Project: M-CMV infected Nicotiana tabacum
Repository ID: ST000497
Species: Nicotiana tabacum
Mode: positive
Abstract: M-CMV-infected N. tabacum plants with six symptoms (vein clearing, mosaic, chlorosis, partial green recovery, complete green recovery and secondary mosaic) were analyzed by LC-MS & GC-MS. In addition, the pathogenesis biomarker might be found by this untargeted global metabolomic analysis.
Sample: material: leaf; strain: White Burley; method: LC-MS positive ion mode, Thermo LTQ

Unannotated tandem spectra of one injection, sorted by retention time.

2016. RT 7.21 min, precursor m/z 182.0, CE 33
{132.9/49; 134.0/100; 135.0/40; 136.1/6; 161.9/3; 163.0/6; 163.9/19; 164.9/3}

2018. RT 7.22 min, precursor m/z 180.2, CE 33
{123.0/2; 132.0/8; 133.0/77; 134.0/100; 135.1/22; 145.0/2; 151.0/2; 152.1/3; 161.0/9; 161.9/17; 163.0/84; 180.2/3}

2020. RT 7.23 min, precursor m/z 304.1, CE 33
{199.0/16; 285.2/2; 286.8/100}

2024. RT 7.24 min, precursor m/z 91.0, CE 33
{60.9/1; 62.0/2; 72.8/13; 90.9/100}

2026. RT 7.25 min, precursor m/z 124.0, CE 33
{67.9/6; 78.8/3; 94.9/3; 106.1/6; 106.9/100; 123.9/76}

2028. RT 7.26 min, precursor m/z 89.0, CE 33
{60.9/13; 89.0/100}

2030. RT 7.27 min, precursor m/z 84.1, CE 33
{82.8/2; 83.8/100}

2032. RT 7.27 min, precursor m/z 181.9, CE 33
{133.0/47; 134.1/100; 135.1/37; 136.0/4; 161.9/3; 163.0/5; 163.9/13; 164.9/2}

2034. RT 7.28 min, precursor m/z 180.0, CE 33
{123.0/4; 131.9/17; 132.9/79; 133.9/78; 135.1/20; 144.9/4; 151.1/6; 152.0/4; 161.0/14; 162.2/29; 163.2/100; 180.0/4}

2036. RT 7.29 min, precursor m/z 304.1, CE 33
{111.0/2; 199.1/21; 285.4/3; 286.9/100}

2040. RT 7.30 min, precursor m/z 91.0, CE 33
{61.9/2; 72.9/16; 74.0/1; 90.8/100}

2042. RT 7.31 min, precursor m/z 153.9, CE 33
{94.9/3; 106.8/6; 109.1/5; 125.0/6; 126.0/3; 135.2/29; 135.8/100; 137.0/5; 154.0/4}
